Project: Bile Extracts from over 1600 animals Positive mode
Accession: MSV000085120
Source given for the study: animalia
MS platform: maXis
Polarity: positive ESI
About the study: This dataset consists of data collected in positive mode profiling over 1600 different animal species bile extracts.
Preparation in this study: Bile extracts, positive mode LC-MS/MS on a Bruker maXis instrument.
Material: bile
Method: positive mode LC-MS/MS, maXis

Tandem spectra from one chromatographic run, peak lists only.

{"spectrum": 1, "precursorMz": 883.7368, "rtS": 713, "mz": [134.9998, 194.1653, 200.9569, 226.9531, 270.9754, 293.2143, 299.2591, 305.2093, 307.2365, 319.2228, 321.2360, 333.1729, 336.9299, 337.2490, 362.9304, 404.9331, 447.3423, 564.5103, 573.4940, 599.4694, 601.4858, 602.4670, 615.4873, 627.4998, 641.4932, 646.5156, 771.5765, 771.6222, 772.6230, 799.6348, 869.7274, 880.7164, 881.5624, 881.6363, 881.7471, 883.7412], "intensity": [7, 6, 24, 28, 18, 6, 6, 9, 6, 9, 15, 6, 6, 7, 13, 8, 8, 6, 6, 6, 12, 7, 13, 10, 7, 6, 7, 15, 7, 6, 10, 6, 7, 20, 29, 100]}

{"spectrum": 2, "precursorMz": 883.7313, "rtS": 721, "mz": [95.0828, 158.9684, 197.0644, 200.9584, 226.9526, 270.9710, 291.1888, 294.9369, 307.2271, 319.2195, 321.1878, 321.2331, 336.9073, 336.9358, 339.0433, 347.2527, 362.9323, 404.9107, 406.9537, 573.4504, 574.1817, 599.4780, 600.4654, 601.4865, 602.4470, 615.4932, 627.4958, 645.4314, 757.5505, 757.6182, 771.6180, 879.7004, 881.5183, 881.6354, 881.7079, 883.7327], "intensity": [6, 6, 4, 15, 30, 21, 5, 5, 9, 12, 6, 4, 4, 5, 4, 5, 6, 5, 7, 5, 4, 10, 4, 8, 5, 4, 9, 4, 7, 5, 5, 5, 5, 21, 58, 100]}

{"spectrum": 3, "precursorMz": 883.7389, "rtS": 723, "mz": [200.9486, 226.9520, 269.9962, 270.9780, 307.2025, 307.2243, 319.2193, 321.2469, 335.2218, 335.2596, 336.9122, 362.9005, 387.2153, 404.9304, 404.9763, 430.9137, 447.3302, 472.9167, 519.3671, 566.8878, 599.4720, 600.4285, 600.4810, 601.4363, 601.4896, 610.9268, 616.5351, 629.5080, 645.5165, 757.6029, 799.6352, 879.7770, 881.5933, 881.6435, 881.7307, 883.7390], "intensity": [36, 43, 9, 38, 7, 7, 15, 9, 7, 8, 13, 7, 8, 10, 11, 10, 8, 9, 9, 7, 16, 6, 8, 7, 10, 7, 8, 8, 7, 12, 7, 8, 15, 35, 61, 100]}

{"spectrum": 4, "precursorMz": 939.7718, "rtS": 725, "mz": [127.1149, 158.9621, 200.8897, 200.9524, 203.0262, 216.9196, 226.8857, 226.9206, 226.9547, 243.9393, 256.9689, 258.9569, 270.9478, 294.8992, 294.9464, 319.2007, 324.2048, 327.2318, 337.2234, 351.2581, 354.9037, 362.9252, 365.2757, 377.2024, 420.8902, 430.9113, 431.9362, 464.9162, 498.8893, 527.3630, 809.6494, 835.0494, 869.6573, 869.7188, 937.6797, 939.7640], "intensity": [6, 26, 5, 25, 6, 7, 7, 16, 100, 8, 6, 5, 10, 8, 12, 5, 6, 7, 10, 7, 6, 25, 9, 6, 7, 25, 8, 6, 10, 7, 8, 5, 8, 11, 9, 48]}

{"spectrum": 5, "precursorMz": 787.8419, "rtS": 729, "mz": [97.1027, 146.9889, 158.9647, 168.0759, 174.9529, 178.9103, 184.0719, 185.0818, 191.0211, 200.9540, 226.9538, 227.9553, 243.9404, 294.9444, 310.9245, 362.9315, 363.9212, 378.9143, 379.9077, 394.2465, 419.2130, 430.9072, 446.9151, 447.9045, 514.8502, 524.7901, 729.4771], "intensity": [8, 5, 26, 5, 9, 6, 23, 10, 7, 23, 100, 6, 23, 9, 15, 24, 5, 16, 8, 5, 6, 6, 8, 12, 8, 5, 5]}

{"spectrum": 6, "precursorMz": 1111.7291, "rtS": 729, "mz": [158.9641, 200.9501, 226.8317, 226.9096, 226.9533, 243.9396, 266.9632, 270.9807, 278.2405, 294.9430, 314.0817, 336.9233, 362.9305, 421.9186, 430.9119, 432.9193, 447.8899, 476.1273, 498.9081, 566.8532, 566.9044, 634.8884, 644.6167, 646.6396, 702.7471, 761.8442, 820.4733, 820.5148, 820.6340, 821.4156, 821.5495, 821.6443, 822.6507, 838.8262, 1067.7030, 1111.7206], "intensity": [12, 6, 4, 4, 55, 4, 5, 5, 4, 4, 4, 7, 17, 4, 25, 5, 7, 5, 13, 4, 7, 8, 5, 4, 4, 4, 4, 11, 100, 4, 11, 33, 10, 5, 4, 36]}

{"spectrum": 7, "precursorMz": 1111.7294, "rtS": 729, "mz": [158.9660, 200.9563, 226.9509, 227.9392, 227.9567, 243.9484, 253.9999, 270.9730, 274.0845, 294.9427, 314.0945, 336.0715, 336.9326, 337.0688, 362.9281, 379.8903, 404.9022, 420.9138, 430.8357, 430.9109, 432.8403, 498.8049, 498.8980, 566.9108, 634.8768, 702.8834, 819.5827, 820.4268, 820.5140, 820.6308, 821.6339, 822.6418, 823.6367, 1067.7345, 1068.7511, 1111.7346], "intensity": [14, 5, 37, 3, 3, 5, 3, 4, 3, 6, 6, 5, 5, 3, 17, 3, 3, 3, 5, 23, 3, 4, 6, 4, 3, 3, 4, 4, 7, 100, 41, 13, 4, 5, 3, 48]}

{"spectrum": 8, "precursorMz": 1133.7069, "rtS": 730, "mz": [132.9947, 158.9642, 200.9539, 216.9560, 226.0612, 226.9513, 276.0966, 284.8929, 294.9341, 318.0480, 336.0023, 336.0655, 337.0664, 352.0566, 362.9301, 394.8819, 404.9091, 430.9158, 472.9051, 489.8823, 582.8922, 592.7390, 592.8381, 634.8759, 729.6458, 820.6128, 821.6260, 822.6339, 844.6443, 846.6437, 847.5837, 847.6414, 848.6514, 1115.7316, 1116.6990, 1133.7126], "intensity": [8, 19, 8, 3, 10, 34, 2, 3, 4, 5, 10, 100, 11, 3, 3, 3, 4, 3, 5, 3, 3, 2, 3, 3, 3, 8, 4, 4, 3, 5, 3, 6, 3, 3, 6, 25]}

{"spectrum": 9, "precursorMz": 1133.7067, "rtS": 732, "mz": [132.9871, 158.9654, 200.9451, 216.9247, 226.0486, 226.0652, 226.9530, 248.0449, 305.0019, 336.0673, 336.9334, 337.0712, 338.0733, 362.9233, 394.8900, 430.8655, 430.9106, 444.9364, 498.9039, 521.8851, 540.8813, 566.8788, 608.8698, 634.8927, 656.7628, 658.8105, 820.5658, 820.6046, 821.6171, 846.6492, 847.6478, 848.6414, 1115.7092, 1116.6978, 1117.6848, 1133.7213], "intensity": [3, 11, 3, 13, 3, 5, 48, 3, 3, 100, 4, 12, 4, 9, 5, 3, 10, 3, 3, 3, 4, 3, 3, 3, 4, 5, 4, 6, 7, 7, 3, 4, 7, 7, 3, 22]}

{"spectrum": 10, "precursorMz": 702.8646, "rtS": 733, "mz": [158.9656, 200.9492, 226.9516, 227.9546, 228.9477, 294.9351, 362.9240, 430.9117], "intensity": [21, 2, 100, 4, 2, 5, 13, 4]}

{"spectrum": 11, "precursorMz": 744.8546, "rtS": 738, "mz": [123.0401, 158.9660, 184.0741, 196.0378, 200.9510, 226.9510, 268.9438, 334.8402, 336.9244, 337.9265, 352.8499, 362.8943, 362.9451, 363.9406, 378.8912, 404.8471, 404.9167, 405.6689, 406.9391, 472.8459, 472.8838, 540.8798, 582.8383, 608.7863], "intensity": [5, 25, 11, 4, 100, 46, 5, 4, 62, 12, 4, 5, 4, 4, 5, 8, 37, 4, 6, 7, 16, 12, 5, 4]}

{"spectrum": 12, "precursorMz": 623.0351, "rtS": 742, "mz": [125.9941, 208.9634, 245.9412, 247.9316, 269.9268, 282.9009, 288.9899, 289.9460, 290.9256, 291.9453, 311.9458, 331.9414, 333.9406, 351.9249, 351.9563, 353.9530, 373.9636, 391.9752, 393.9666, 411.9635, 413.9766, 415.9693, 416.9515, 455.9817, 457.9877, 475.9079, 475.9919, 476.9924, 477.9436, 477.9892, 478.9876, 540.0063, 540.9959, 558.0197, 559.0171, 623.0315], "intensity": [5, 5, 6, 7, 6, 5, 5, 14, 6, 11, 8, 20, 5, 5, 10, 10, 8, 7, 23, 7, 28, 22, 7, 23, 9, 5, 28, 5, 9, 45, 10, 100, 11, 33, 6, 86]}

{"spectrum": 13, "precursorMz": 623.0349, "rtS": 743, "mz": [125.9921, 212.9243, 248.9053, 269.9044, 274.9298, 287.9528, 289.9380, 290.0018, 290.9279, 291.9385, 308.9261, 329.9507, 331.9549, 333.9497, 349.9625, 351.9602, 353.9548, 391.9774, 393.9689, 395.9632, 413.9744, 415.9724, 455.9202, 455.9886, 456.9917, 457.9803, 475.9922, 477.0064, 477.9138, 477.9904, 478.9914, 540.0029, 540.9946, 558.0161, 558.9982, 623.0312], "intensity": [4, 6, 4, 4, 7, 5, 9, 7, 9, 4, 5, 8, 15, 8, 7, 10, 9, 5, 24, 7, 18, 12, 5, 20, 4, 7, 27, 5, 7, 36, 8, 100, 11, 26, 7, 96]}

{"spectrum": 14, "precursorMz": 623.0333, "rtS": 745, "mz": [246.9238, 247.9321, 265.9471, 268.9304, 269.9392, 274.9330, 287.9477, 289.9405, 290.9331, 291.9378, 311.9474, 331.9532, 333.9565, 351.9563, 353.9632, 371.9647, 373.9772, 393.9733, 411.9683, 413.9310, 413.9779, 415.9646, 455.9820, 457.9719, 475.9887, 477.9895, 478.9833, 494.0060, 540.0059, 541.0173, 542.0099, 557.9240, 558.0141, 559.0233, 602.0150, 623.0330], "intensity": [4, 5, 6, 4, 4, 6, 6, 8, 7, 6, 4, 10, 6, 14, 5, 6, 8, 21, 4, 4, 17, 13, 14, 6, 29, 40, 7, 5, 100, 11, 4, 4, 37, 5, 4, 84]}

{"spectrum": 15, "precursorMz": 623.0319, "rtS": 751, "mz": [204.9725, 206.9729, 245.9422, 248.9845, 269.9357, 287.9439, 288.9324, 289.9409, 290.9304, 309.9532, 311.9434, 329.9601, 331.9502, 333.9551, 351.9607, 353.9568, 373.9675, 393.9741, 394.9495, 395.9734, 411.9702, 413.9738, 415.9730, 416.9539, 455.9212, 455.9878, 457.9851, 475.9955, 477.9878, 478.9783, 479.0025, 540.0043, 541.0077, 558.0190, 559.0252, 623.0295], "intensity": [4, 4, 5, 4, 4, 6, 4, 13, 4, 3, 4, 4, 19, 6, 13, 8, 5, 25, 4, 5, 3, 12, 20, 5, 5, 23, 5, 29, 39, 4, 4, 93, 17, 35, 5, 100]}

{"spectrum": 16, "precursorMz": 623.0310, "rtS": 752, "mz": [204.9765, 245.9368, 269.9366, 285.9584, 287.9463, 289.9411, 290.9218, 291.9425, 309.9547, 311.9446, 331.9528, 351.9626, 352.9429, 353.9535, 373.9626, 393.9662, 395.9466, 413.9782, 415.9718, 416.9640, 455.9857, 456.9899, 457.9852, 475.9947, 477.9879, 478.9850, 494.0075, 496.0016, 539.8976, 540.0075, 541.0074, 557.9285, 558.0175, 559.0049, 602.0344, 623.0327], "intensity": [5, 4, 7, 4, 5, 7, 4, 6, 6, 4, 15, 12, 4, 4, 7, 27, 4, 17, 16, 4, 26, 3, 7, 23, 42, 6, 4, 4, 7, 100, 18, 4, 36, 5, 5, 97]}

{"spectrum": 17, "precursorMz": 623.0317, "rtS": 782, "mz": [247.9346, 269.9404, 287.9442, 289.9418, 290.9278, 291.9355, 309.9574, 311.9521, 329.9586, 331.9503, 333.9450, 349.9688, 351.9636, 352.9420, 353.9480, 373.9639, 391.9728, 393.9709, 395.9642, 413.9785, 414.9659, 415.9739, 416.9587, 455.9881, 457.9832, 475.9914, 477.9876, 478.9962, 540.0060, 541.0111, 558.0170, 559.0226, 623.0307], "intensity": [4, 4, 5, 9, 4, 4, 3, 3, 6, 13, 4, 4, 9, 4, 5, 4, 3, 22, 3, 15, 3, 15, 4, 20, 5, 22, 37, 4, 100, 14, 37, 3, 91]}

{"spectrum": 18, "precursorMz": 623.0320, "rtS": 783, "mz": [125.9943, 168.0026, 267.9430, 269.9364, 287.9475, 289.9434, 290.9317, 291.9403, 309.9538, 311.9465, 329.9580, 331.9528, 333.9442, 349.9654, 351.9603, 352.9518, 353.9566, 373.9658, 393.9719, 395.9669, 413.9770, 415.9727, 416.9551, 455.9869, 457.9829, 475.9933, 477.9916, 478.9897, 540.0075, 541.0076, 558.0150, 623.0331], "intensity": [4, 4, 4, 4, 3, 8, 5, 5, 3, 4, 5, 13, 4, 4, 10, 4, 6, 5, 28, 6, 14, 16, 4, 18, 7, 24, 40, 4, 98, 13, 37, 100]}

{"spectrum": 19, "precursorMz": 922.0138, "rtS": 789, "mz": [301.1461, 621.9949, 922.0089], "intensity": [5, 6, 100]}

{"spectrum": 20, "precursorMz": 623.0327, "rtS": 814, "mz": [125.9930, 248.9801, 269.9352, 287.9494, 289.9459, 291.9392, 309.9523, 311.9492, 329.9605, 331.9520, 333.9493, 349.9688, 351.9573, 353.9568, 354.9384, 373.9633, 391.9734, 393.9699, 395.9662, 413.9788, 415.9738, 455.9906, 457.9855, 475.9940, 477.9908, 478.9875, 540.0071, 541.0101, 558.0165, 559.0238, 623.0320], "intensity": [5, 3, 4, 5, 7, 4, 4, 4, 5, 12, 6, 3, 9, 5, 3, 4, 4, 23, 5, 16, 14, 18, 6, 20, 38, 5, 100, 12, 34, 4, 90]}

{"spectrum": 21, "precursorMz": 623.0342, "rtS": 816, "mz": [125.9941, 204.9765, 247.9341, 269.9376, 287.9470, 289.9424, 290.9287, 292.9237, 311.9494, 329.9566, 331.9543, 349.9641, 351.9594, 352.9407, 353.9564, 354.9383, 371.9672, 373.9624, 391.9732, 393.9704, 395.9702, 413.9767, 415.9730, 416.9608, 455.9883, 457.9837, 475.9943, 477.9895, 478.9796, 494.0064, 495.9926, 540.0071, 541.0084, 558.0156, 602.0305, 623.0316], "intensity": [4, 5, 4, 5, 5, 7, 7, 4, 5, 5, 14, 4, 12, 5, 6, 4, 3, 4, 4, 26, 4, 19, 17, 5, 25, 6, 25, 42, 6, 3, 3, 100, 13, 34, 3, 93]}

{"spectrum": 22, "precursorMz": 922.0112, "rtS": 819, "mz": [301.1531, 376.9858, 643.9949, 922.0238], "intensity": [5, 5, 10, 100]}

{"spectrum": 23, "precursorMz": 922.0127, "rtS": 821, "mz": [644.0137, 922.0173], "intensity": [9, 100]}
